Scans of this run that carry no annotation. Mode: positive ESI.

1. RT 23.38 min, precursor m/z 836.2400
```
149.0448 5024,
221.0844 5405,
222.0852 2542,
223.0806 2964,
225.0432 1825,
281.0511 3977,
282.0515 2457,
283.0484 4253,
285.0096 1860,
299.0616 2852,
301.0591 2522,
343.0148 2732,
355.0702 5376,
356.0705 5083,
357.0675 10000,
358.0679 3613,
359.0630 2434,
417.0345 2639
```

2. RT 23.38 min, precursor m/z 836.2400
```
266.9301 904,
268.8905 882,
280.9577 1482,
281.9655 1097,
282.9558 1713,
284.9330 664,
355.0029 4956,
356.0157 4807,
356.9754 10000,
357.9634 3638,
358.9814 2847,
431.0186 1334,
432.0521 739,
433.0353 656,
505.0496 1248,
506.0337 982,
507.0353 884,
819.0880 772
```

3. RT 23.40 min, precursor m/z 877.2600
```
313.0955 5201,
553.4232 4382,
578.6539 6920,
584.5012 3617,
621.3452 4167,
674.5116 4279,
745.5358 4606,
756.4235 4056,
792.5897 3357,
800.3998 3364,
804.5696 3592,
816.8359 5036,
817.7377 4646,
818.7454 3545,
819.8981 4100,
843.3475 6038,
847.2579 3147,
859.7496 10000
```

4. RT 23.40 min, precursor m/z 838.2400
```
149.0448 5464,
151.0415 3138,
221.0844 5053,
222.0844 3130,
223.0809 5601,
281.0511 2724,
282.0518 2901,
283.0485 5190,
284.0486 2898,
287.0067 2376,
301.0591 3663,
343.0148 2657,
355.0700 3012,
356.0700 4233,
357.0674 10000,
358.0676 7326,
359.0651 7774,
419.0323 2608
```

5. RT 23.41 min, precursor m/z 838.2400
```
269.0756 1158,
281.0243 1066,
282.0482 1225,
283.0444 2229,
284.0186 1210,
285.0181 989,
355.0641 2411,
356.0706 3828,
357.0767 10000,
358.0828 6504,
359.0692 7700,
360.0536 2327,
361.0601 1194,
431.0855 1130,
432.0793 871,
433.0617 1283,
506.1275 1074,
507.1174 1516
```

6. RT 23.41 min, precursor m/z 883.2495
```
104.9058 9237,
118.0098 8642,
138.9008 10000,
169.8487 9071,
181.0486 7159,
269.9082 7779,
283.2510 7560,
505.5971 9190,
530.8658 9471,
552.6573 9075,
726.9342 9123,
749.5078 9990
```

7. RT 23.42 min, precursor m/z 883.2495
```
535.2004 1254,
739.5376 960,
746.8326 738,
781.6721 793,
795.6127 2805,
798.6357 772,
801.4958 1357,
819.6389 849,
821.8449 1490,
822.8358 969,
823.6253 1459,
824.6125 2011,
825.5614 3340,
837.3479 884,
840.7930 1341,
852.8498 1100,
864.7001 10000,
865.7913 7328
```

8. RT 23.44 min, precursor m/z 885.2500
```
235.2292 1817,
670.1805 1601,
699.7723 2058,
716.2420 1672,
753.4095 1258,
781.7977 1579,
789.4738 1527,
806.5839 1277,
811.6567 3351,
824.0019 5659,
824.7996 2809,
825.7599 3354,
849.0319 1707,
851.7110 1491,
852.5898 1511,
866.7642 8577,
867.7886 10000,
868.6929 2735
```

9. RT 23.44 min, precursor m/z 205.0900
```
104.0704 1510,
105.0737 1527,
115.8900 654,
144.0335 773,
149.1325 974,
205.0861 10000
```

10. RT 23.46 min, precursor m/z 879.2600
```
325.0901 9762,
355.8961 9026,
517.7906 8819,
581.9968 9896,
671.4003 9006,
757.6390 10000,
764.8642 9643
```

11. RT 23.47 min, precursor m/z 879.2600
```
395.2654 643,
413.2531 706,
503.2714 757,
743.7048 749,
746.3019 1725,
747.3804 678,
788.7060 834,
793.6732 1380,
805.6772 681,
816.4741 727,
819.5324 1485,
821.7178 726,
843.1419 671,
850.5939 807,
860.4940 6379,
861.5839 10000,
862.4208 1941,
870.4974 919
```

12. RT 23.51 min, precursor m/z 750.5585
```
463.4658 1372,
497.2141 1127,
581.0406 1340,
663.4138 4251,
665.1847 4522,
672.5725 1147,
687.1464 3535,
689.6423 1656,
690.4429 4416,
691.7448 1832,
692.4708 3848,
704.5000 1253,
714.0162 1593,
715.6429 4649,
723.5463 1294,
731.7428 4970,
732.6481 10000,
733.5086 4539
```

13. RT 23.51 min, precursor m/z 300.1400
```
106.1133 2890,
169.2118 1741,
193.1034 1884,
212.1757 1963,
236.2037 1666,
240.0681 4530,
241.2918 1577,
245.2749 1443,
253.2518 1709,
254.0207 2813,
258.2054 1648,
264.2700 6241,
265.2523 5322,
266.2501 2463,
268.2058 2707,
282.2601 10000,
283.1610 8305,
291.3643 3091
```

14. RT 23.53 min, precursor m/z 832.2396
```
147.0655 789,
149.0449 3374,
207.0320 589,
221.0844 5146,
225.0430 1594,
239.0951 1372,
266.9992 1124,
281.0511 4570,
285.0098 1985,
299.0617 3210,
326.9652 606,
341.0176 2537,
344.9765 765,
355.0700 10000,
359.0288 1678,
400.9848 1222,
415.0372 2617,
429.0882 558
```

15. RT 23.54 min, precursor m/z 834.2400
```
147.0656 1686,
149.0448 5527,
221.0843 6792,
222.0845 1447,
225.0425 2073,
281.0511 5459,
282.0500 2159,
283.0486 2241,
285.0099 2223,
299.0616 3645,
341.0174 2344,
343.0154 1791,
355.0697 10000,
356.0702 5259,
357.0674 6074,
359.0287 1882,
415.0384 1936,
417.0347 2067
```

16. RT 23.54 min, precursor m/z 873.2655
```
309.2967 4744,
527.3328 3097,
643.5864 3148,
671.7197 2647,
730.5435 2678,
753.6892 2333,
767.7096 2365,
788.2774 2464,
812.8199 7550,
813.7857 4315,
814.8315 4503,
826.7128 4862,
829.0486 3899,
836.9410 6325,
853.7994 2346,
854.9298 10000,
855.6868 8104,
856.6634 2981
```

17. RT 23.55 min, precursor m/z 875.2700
```
196.9719 2979,
321.0183 3699,
526.5155 2922,
623.4406 4065,
685.5911 2613,
702.2654 2801,
705.3721 3503,
774.7054 3084,
797.8906 3393,
801.5354 10000,
813.9798 3327,
814.6255 3322,
815.6038 6627,
816.7567 2711,
833.0297 4900,
838.9618 6770,
856.9402 7804,
861.9710 4378
```

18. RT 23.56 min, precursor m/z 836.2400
```
147.0650 2028,
149.0448 5591,
221.0842 6470,
222.0839 2480,
223.0807 3098,
281.0510 4019,
282.0522 2456,
283.0488 4780,
299.0617 2542,
301.0594 2935,
343.0154 3247,
355.0696 6255,
356.0703 5205,
357.0678 10000,
358.0678 4368,
359.0637 3154,
361.0281 2314,
417.0344 2299
```

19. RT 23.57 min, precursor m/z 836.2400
```
221.0763 826,
266.9984 1484,
281.1136 1774,
282.0536 1285,
283.1251 1375,
343.0338 521,
355.0062 5542,
356.0727 5723,
357.0617 10000,
358.0538 4131,
359.0507 2827,
429.0885 579,
431.1418 1357,
433.1282 607,
505.0573 1517,
506.0518 948,
507.1267 970,
818.5596 1118
```

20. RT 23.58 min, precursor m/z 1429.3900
```
326.9639 8118,
341.0666 3163,
355.0574 4930,
356.0192 4420,
371.0091 2922,
429.1333 8845,
430.1134 7636,
563.0039 5331,
637.9707 4370,
953.8639 3345,
1171.1287 5336,
1261.1995 3454,
1280.4236 3425,
1310.9802 3387,
1343.8341 3001,
1370.8722 3400,
1394.0684 10000,
1411.3090 4505
```

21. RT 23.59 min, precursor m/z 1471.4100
```
551.0350 928,
767.6219 6076,
844.4033 1608,
1025.9620 1657,
1054.4558 2253,
1061.6479 2608,
1136.8469 2526,
1155.1351 7362,
1217.4767 5349,
1230.7106 7698,
1375.3386 2114,
1386.8162 4131,
1400.8342 1572,
1407.7085 3169,
1412.8210 4363,
1429.8599 2150,
1437.2594 3608,
1453.3823 10000
```

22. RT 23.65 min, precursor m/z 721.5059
```
101.9958 3503,
123.0414 7383,
123.1162 4966,
191.1389 3789,
197.0781 7166,
278.7088 3591,
302.8183 3544,
357.1456 6975,
371.1639 10000,
374.4179 4117,
559.1934 4703,
561.3201 3911,
561.3948 3255,
595.3481 3415,
605.3729 8993,
652.3882 3516,
667.4800 5870,
716.2841 4073
```

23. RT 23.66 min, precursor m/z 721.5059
```
387.1433 1412,
591.3515 3098,
595.3768 2147,
633.3953 1379,
635.5225 1670,
636.4039 5835,
660.5984 1630,
661.4964 10000,
662.2674 1417,
663.5416 4184,
673.7168 1416,
675.5458 1828,
685.4597 4960,
686.6172 2113,
694.6729 2745,
702.6348 5022,
703.5806 9617,
704.4213 9720
```

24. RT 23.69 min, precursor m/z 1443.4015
```
325.0356 1674,
327.0779 981,
341.0193 2627,
342.9359 753,
355.0486 1582,
370.9605 1175,
414.8574 768,
429.1480 1855,
431.0180 1792,
445.1174 1270,
503.0768 2018,
504.0328 1031,
505.1047 982,
577.1111 886,
1171.2721 815,
1393.2134 1683,
1408.3931 5747,
1409.3300 10000
```

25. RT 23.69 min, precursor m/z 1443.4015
```
325.0645 398,
341.0490 1203,
351.2803 690,
354.9887 3203,
371.1363 397,
388.6950 607,
429.0807 2981,
445.0225 804,
503.0570 1573,
503.8962 759,
593.2958 352,
945.9653 400,
1169.8271 536,
1289.9004 1008,
1383.9836 674,
1391.9243 2012,
1407.1680 2949,
1408.0946 10000
```

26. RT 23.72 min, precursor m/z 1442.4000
```
324.9488 810,
326.9447 588,
340.9846 2764,
355.0537 3450,
429.0065 5103,
445.0677 272,
503.0697 2847,
576.9489 451,
723.6467 309,
872.8198 532,
1185.1870 396,
1272.3558 318,
1356.5100 416,
1389.3572 293,
1390.6946 422,
1403.3984 434,
1406.0118 1545,
1407.1825 10000
```

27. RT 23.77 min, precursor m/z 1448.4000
```
127.9292 7343,
163.0029 6798,
197.8995 6917,
200.2559 7368,
243.9120 8133,
274.9103 7318,
313.9401 10000,
381.2560 8784,
384.2438 7738,
413.4165 9461,
514.7489 7356,
519.7063 8252,
564.3226 6955,
916.0780 7431
```

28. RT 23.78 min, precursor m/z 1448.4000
```
325.0442 3550,
429.0979 5248,
639.3790 4944,
1068.8629 4642,
1163.6583 5426,
1318.0701 3137,
1323.5198 4396,
1374.1628 4253,
1403.3804 4285,
1413.2094 10000,
1430.2117 4468
```

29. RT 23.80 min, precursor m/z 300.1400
```
89.9956 608,
123.0407 1164,
151.0918 1614,
154.0316 2393,
168.0519 2024,
186.1726 649,
198.1352 3653,
201.0715 1044,
210.0904 793,
212.0855 2662,
226.1095 1122,
240.7932 3624,
254.1806 3593,
265.2893 3825,
281.3286 735,
282.2652 10000,
283.2689 9514,
287.9714 992
```

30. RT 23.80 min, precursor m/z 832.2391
```
147.0656 1013,
149.0448 3457,
207.0325 705,
221.0844 4949,
225.0429 1870,
239.0950 1582,
266.9991 1272,
281.0511 5439,
285.0096 2368,
299.0616 3501,
326.9655 812,
341.0175 2734,
344.9763 875,
355.0699 10000,
359.0284 2000,
400.9842 1547,
415.0367 2634,
429.0894 620
```

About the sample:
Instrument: LTQ Velos ETD
Run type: blank
Method: LC-MS/MS lipidomics positive mode
Title: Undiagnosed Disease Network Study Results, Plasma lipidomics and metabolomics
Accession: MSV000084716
